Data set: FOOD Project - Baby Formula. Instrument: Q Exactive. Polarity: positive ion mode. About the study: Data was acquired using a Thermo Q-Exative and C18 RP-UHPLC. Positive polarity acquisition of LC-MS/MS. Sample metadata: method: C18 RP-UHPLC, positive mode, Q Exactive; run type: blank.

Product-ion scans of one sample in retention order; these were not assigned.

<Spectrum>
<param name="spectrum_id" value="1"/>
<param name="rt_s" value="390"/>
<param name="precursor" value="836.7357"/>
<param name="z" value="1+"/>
<m_z>55.0858 65.9683 591.7092 608.5165 614.0541 625.5399 836.7339</m_z>
<h>4 5 6 22 6 12 100</h>
</Spectrum>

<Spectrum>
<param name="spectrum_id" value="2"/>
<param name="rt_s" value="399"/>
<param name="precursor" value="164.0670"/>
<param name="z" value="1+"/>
<m_z>69.0339 72.9377 77.0596 82.0138 100.0244 105.0334 106.0374 107.0604 113.9640 116.9660 118.0350 124.0862 131.9740 139.9825 140.0298 148.0870</m_z>
<h>11 7 4 9 100 27 5 11 26 7 36 6 8 18 10 10</h>
</Spectrum>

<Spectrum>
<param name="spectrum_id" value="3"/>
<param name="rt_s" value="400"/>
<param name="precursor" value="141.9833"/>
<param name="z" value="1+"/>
<m_z>56.9652 70.0128 79.0180 88.0232</m_z>
<h>8 18 100 48</h>
</Spectrum>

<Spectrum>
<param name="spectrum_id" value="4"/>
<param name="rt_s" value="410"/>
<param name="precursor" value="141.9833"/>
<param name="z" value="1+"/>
<m_z>56.9652 70.0128 79.0180 88.0232</m_z>
<h>7 16 100 45</h>
</Spectrum>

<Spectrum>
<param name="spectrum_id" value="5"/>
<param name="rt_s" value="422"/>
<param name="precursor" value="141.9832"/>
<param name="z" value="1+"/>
<m_z>56.9652 70.0128 79.0180 88.0232</m_z>
<h>7 16 100 46</h>
</Spectrum>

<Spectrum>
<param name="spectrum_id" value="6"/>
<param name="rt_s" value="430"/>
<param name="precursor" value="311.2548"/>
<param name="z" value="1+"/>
<m_z>80.9477 90.9766 102.9539 107.9667 123.1159 158.9627 181.0826 311.2550</m_z>
<h>3 13 3 17 3 3 4 100</h>
</Spectrum>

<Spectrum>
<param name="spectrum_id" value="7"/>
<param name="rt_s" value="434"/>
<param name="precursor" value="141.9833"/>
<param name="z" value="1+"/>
<m_z>56.9652 70.0128 79.0180 88.0231 118.9672</m_z>
<h>7 15 100 49 3</h>
</Spectrum>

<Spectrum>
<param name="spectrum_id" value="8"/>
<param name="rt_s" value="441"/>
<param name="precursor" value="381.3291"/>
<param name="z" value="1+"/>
<m_z>71.0857 80.9480 129.0481 133.0852 145.0431 277.0200 381.3285</m_z>
<h>5 26 23 6 25 6 100</h>
</Spectrum>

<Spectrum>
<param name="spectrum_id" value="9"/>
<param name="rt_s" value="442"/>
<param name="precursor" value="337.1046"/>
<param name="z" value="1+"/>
<m_z>57.0702 62.9792 80.9479 82.9449 90.9764 107.9674 153.8629 166.8455 223.2097 337.1049</m_z>
<h>8 8 68 8 17 7 8 7 8 100</h>
</Spectrum>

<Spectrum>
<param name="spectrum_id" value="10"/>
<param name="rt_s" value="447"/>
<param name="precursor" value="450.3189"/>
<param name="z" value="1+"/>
<m_z>52.9042 55.9450 80.9481 90.9765 112.9071 142.8160 212.8988 320.7664 360.3229 450.3187</m_z>
<h>4 4 10 11 6 4 6 6 43 100</h>
</Spectrum>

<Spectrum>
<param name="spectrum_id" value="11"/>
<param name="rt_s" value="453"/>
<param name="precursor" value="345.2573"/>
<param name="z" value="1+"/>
<m_z>57.0703 80.9479 90.9765 100.0753 156.1385 157.1414 172.1157</m_z>
<h>100 3 11 11 69 3 2</h>
</Spectrum>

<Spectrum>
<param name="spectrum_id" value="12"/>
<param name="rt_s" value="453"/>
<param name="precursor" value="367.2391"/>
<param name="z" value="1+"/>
<m_z>57.0703 74.9845 80.9480 82.9451 90.9767 100.0756 107.9670 116.0529 141.1275 156.1383 172.1153 197.0594 262.8127 367.2401</m_z>
<h>56 3 3 4 14 3 4 14 3 14 13 7 3 100</h>
</Spectrum>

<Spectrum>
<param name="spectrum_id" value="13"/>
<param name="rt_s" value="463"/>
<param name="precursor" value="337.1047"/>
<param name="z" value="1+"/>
<m_z>74.0588 78.9580 80.9480 90.9767 141.1749 163.9024 184.8891 190.9274 193.1645 299.9882 337.1040</m_z>
<h>7 7 41 32 8 8 32 8 7 9 100</h>
</Spectrum>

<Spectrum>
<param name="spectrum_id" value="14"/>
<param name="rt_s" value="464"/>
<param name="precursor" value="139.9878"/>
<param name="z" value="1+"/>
<m_z>56.9652 57.9352 74.0966 98.9613 98.9842 113.9635 114.0890 116.9719 121.0395 139.9878</m_z>
<h>20 10 72 8 10 5 6 100 4 10</h>
</Spectrum>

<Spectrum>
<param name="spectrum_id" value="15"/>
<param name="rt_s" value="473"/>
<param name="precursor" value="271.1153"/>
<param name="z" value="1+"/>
<m_z>57.0702 61.9639 124.0868 128.1305 158.1535 184.8885 220.0326 225.1099 271.1150</m_z>
<h>14 7 9 8 10 12 8 9 100</h>
</Spectrum>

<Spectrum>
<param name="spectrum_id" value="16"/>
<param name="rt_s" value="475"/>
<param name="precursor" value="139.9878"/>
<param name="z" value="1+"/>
<m_z>56.9652 57.9352 74.0966 98.9613 98.9841 113.9637 114.0887 116.9719 121.0397 139.9879</m_z>
<h>11 14 55 10 8 2 5 100 3 11</h>
</Spectrum>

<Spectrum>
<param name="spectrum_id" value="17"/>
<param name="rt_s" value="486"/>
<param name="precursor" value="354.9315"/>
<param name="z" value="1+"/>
<m_z>58.9294 59.0496 60.8881 73.0470 80.9480 82.9453 87.0443 90.9767 91.0574 103.0755 107.9670 136.1372 184.8888 205.9953 218.8685 252.7697 258.8630 268.9785 276.8745 285.0090 308.8995 309.8986 326.9087 331.9167 339.8382 340.3608</m_z>
<h>3 4 3 24 9 14 5 15 53 41 6 4 16 4 22 5 8 4 6 36 100 7 7 10 5 4</h>
</Spectrum>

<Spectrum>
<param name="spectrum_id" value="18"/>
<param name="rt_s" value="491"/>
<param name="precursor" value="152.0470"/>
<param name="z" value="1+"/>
<m_z>78.9989 87.0041 88.0043 89.0020 97.0096 98.0072 100.0143 109.0195 111.0202 112.0179 115.9641 116.9725 117.9595 133.9746 135.9701 138.9801 140.9756 152.0471</m_z>
<h>6 5 100 19 49 8 19 3 31 6 20 2 3 12 2 10 2 4</h>
</Spectrum>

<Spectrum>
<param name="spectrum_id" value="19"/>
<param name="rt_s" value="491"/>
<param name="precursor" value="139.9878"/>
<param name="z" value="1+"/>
<m_z>56.9653 57.9352 74.0967 98.0963 98.9612 98.9842 113.9639 114.0890 116.9719 121.0397 139.9879</m_z>
<h>5 11 50 2 8 5 2 5 100 4 12</h>
</Spectrum>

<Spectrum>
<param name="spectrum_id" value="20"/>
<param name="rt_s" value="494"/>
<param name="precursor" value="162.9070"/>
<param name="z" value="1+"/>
<m_z>81.9322 90.9768 105.0337</m_z>
<h>13 14 100</h>
</Spectrum>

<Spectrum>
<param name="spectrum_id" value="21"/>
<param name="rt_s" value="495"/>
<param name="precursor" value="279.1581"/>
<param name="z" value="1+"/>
<m_z>57.0704 80.9480 90.9767 103.0255 140.0681 145.9656 149.0234 150.0274 184.8893 192.9120 210.9223 219.0584 279.1557</m_z>
<h>9 8 33 2 5 2 100 4 3 3 3 3 4</h>
</Spectrum>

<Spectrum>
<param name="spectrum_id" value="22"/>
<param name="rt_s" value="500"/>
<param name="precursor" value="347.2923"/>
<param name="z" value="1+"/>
<m_z>59.9773 80.9480 90.9766 96.8622 107.9671 140.0682 154.1178 184.8887 194.0821 207.2089 237.1115 238.9064 324.2782 347.2930</m_z>
<h>4 19 59 5 10 5 6 21 6 6 5 7 6 100</h>
</Spectrum>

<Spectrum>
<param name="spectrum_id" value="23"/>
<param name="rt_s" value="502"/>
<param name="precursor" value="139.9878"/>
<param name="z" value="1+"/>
<m_z>56.9652 57.9352 74.0966 98.0964 98.9612 98.9842 114.0888 116.9719 121.0398 139.9878</m_z>
<h>4 11 52 3 8 6 5 100 4 11</h>
</Spectrum>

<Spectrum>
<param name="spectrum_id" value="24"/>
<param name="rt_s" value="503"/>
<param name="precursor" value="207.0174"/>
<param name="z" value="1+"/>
<m_z>80.9480 83.0604 84.9598 102.9703 115.9640 116.9725 124.0870 125.9863 133.9746 143.9968 148.0869 156.9902 165.1135 165.9911 166.0977 184.0013</m_z>
<h>10 4 31 6 100 2 7 4 31 12 7 6 24 8 7 13</h>
</Spectrum>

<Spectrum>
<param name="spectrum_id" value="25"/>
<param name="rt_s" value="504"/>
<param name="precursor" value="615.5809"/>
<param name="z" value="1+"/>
<m_z>52.9968 59.0494 80.9480 89.0597 133.0865 193.1090 220.9245 354.1604 615.5787</m_z>
<h>5 6 12 14 7 6 7 8 100</h>
</Spectrum>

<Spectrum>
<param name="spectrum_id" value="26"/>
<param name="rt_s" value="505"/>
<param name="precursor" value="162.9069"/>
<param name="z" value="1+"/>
<m_z>58.0658 66.9321 90.9768 105.0336 162.9078</m_z>
<h>9 10 13 100 16</h>
</Spectrum>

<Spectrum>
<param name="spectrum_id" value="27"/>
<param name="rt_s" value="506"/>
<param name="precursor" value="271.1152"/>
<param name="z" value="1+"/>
<m_z>57.0704 80.9480 109.1011 124.0869 171.0870 184.8892 203.8106 230.1399 271.1150</m_z>
<h>5 5 5 7 5 35 5 6 100</h>
</Spectrum>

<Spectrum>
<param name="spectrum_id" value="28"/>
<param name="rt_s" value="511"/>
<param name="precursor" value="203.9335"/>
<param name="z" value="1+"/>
<m_z>87.0441 99.9987 112.9668 113.9634 116.9516 131.9742 144.1020 145.0645 158.0809 162.9069 180.9555</m_z>
<h>46 4 5 17 6 7 7 6 8 100 5</h>
</Spectrum>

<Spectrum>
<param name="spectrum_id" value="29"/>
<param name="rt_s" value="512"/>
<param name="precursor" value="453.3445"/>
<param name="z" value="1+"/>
<m_z>57.0704 80.9480 81.9014 84.0620 90.9766 133.0856 155.0698 160.1676 184.8895 290.8327 453.3452</m_z>
<h>4 17 3 4 15 4 4 3 15 5 100</h>
</Spectrum>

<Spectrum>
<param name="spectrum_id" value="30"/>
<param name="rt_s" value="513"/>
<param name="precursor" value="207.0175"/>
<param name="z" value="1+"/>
<m_z>80.9480 83.0605 84.9598 102.9703 115.9641 116.9716 124.0874 125.9868 133.9746 143.9967 148.0867 149.0604 156.9906 165.1136 165.9910 166.0974 184.0016</m_z>
<h>13 7 26 3 100 3 11 5 34 9 13 2 10 43 10 10 16</h>
</Spectrum>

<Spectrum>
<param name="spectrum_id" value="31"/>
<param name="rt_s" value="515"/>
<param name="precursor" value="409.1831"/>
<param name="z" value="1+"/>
<m_z>55.0547 57.0703 59.9907 89.0420 116.0528 128.1432 172.1154 173.1188 204.0875</m_z>
<h>4 42 19 5 76 2 100 4 21</h>
</Spectrum>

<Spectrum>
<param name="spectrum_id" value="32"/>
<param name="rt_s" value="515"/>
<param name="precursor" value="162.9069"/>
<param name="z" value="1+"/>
<m_z>75.0842 90.9769 105.0336 116.0705 162.9066</m_z>
<h>20 28 100 47 28</h>
</Spectrum>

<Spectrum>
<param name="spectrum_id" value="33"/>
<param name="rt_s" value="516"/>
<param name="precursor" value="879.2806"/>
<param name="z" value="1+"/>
<m_z>57.0704 59.9907 116.0528 151.9940 155.1626 165.8380 172.1156 313.7558 432.2326 471.1066 496.9064 517.7310</m_z>
<h>24 8 45 5 6 5 79 6 6 100 7 7</h>
</Spectrum>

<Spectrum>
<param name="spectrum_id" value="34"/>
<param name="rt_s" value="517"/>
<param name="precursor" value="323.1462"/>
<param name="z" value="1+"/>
<m_z>80.9481 90.9769 96.0542 107.9667 184.8890 186.8874 187.9747 210.0860 242.8421 259.8960 277.9714 323.1468</m_z>
<h>6 11 6 30 10 13 7 7 8 9 8 100</h>
</Spectrum>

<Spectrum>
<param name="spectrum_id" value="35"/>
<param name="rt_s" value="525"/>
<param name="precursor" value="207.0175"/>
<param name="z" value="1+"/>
<m_z>59.0609 73.0652 80.9481 83.0604 84.9597 102.9707 107.0598 115.9641 116.0530 124.0871 133.9747 143.9970 148.0872 149.0601 150.0654 156.9907 164.1204 165.1134 165.9902 166.0974 184.0018 190.0975</m_z>
<h>2 4 31 17 14 2 4 100 3 18 25 8 23 2 3 4 2 82 8 20 18 5</h>
</Spectrum>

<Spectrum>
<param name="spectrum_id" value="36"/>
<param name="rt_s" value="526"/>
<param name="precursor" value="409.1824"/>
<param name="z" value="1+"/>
<m_z>55.0548 57.0703 59.9907 89.0421 89.0601 90.9769 116.0528 128.1433 156.1387 172.1154 173.1191 184.8891 204.0873</m_z>
<h>2 56 18 3 2 2 72 2 6 100 5 15 20</h>
</Spectrum>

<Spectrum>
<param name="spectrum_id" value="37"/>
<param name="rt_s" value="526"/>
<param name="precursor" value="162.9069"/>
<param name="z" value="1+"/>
<m_z>53.9134 90.9765 91.0919 105.0335 116.0707 122.0713</m_z>
<h>17 79 17 100 27 23</h>
</Spectrum>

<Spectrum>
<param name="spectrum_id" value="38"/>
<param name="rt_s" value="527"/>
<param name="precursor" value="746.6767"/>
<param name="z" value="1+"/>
<m_z>81.0699 89.0597 95.0856 105.0699 117.0699 131.0854 139.9789 143.0857 145.1013 159.1171 183.1159 187.1473 201.1632 290.7010 355.2993 367.3007 384.3261 385.3311 401.3522 402.3558 624.1362 653.1499 665.5990 666.5987</m_z>
<h>3 2 3 42 25 32 2 4 14 4 2 4 3 2 12 8 100 15 61 11 2 2 30 9</h>
</Spectrum>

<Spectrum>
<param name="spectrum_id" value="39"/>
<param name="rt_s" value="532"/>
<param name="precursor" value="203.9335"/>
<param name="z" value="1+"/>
<m_z>73.0289 87.0441 90.9765 101.0601 113.9638 144.1022 158.0808 162.9070 162.9976 163.9073 166.0595</m_z>
<h>3 37 3 2 3 13 5 100 5 4 3</h>
</Spectrum>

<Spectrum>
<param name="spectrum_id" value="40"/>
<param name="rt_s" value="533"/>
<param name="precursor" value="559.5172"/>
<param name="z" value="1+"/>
<m_z>59.0496 82.9450 92.9385 107.9674 137.8220 184.8878 355.1625 559.5187</m_z>
<h>5 6 6 6 5 10 6 100</h>
</Spectrum>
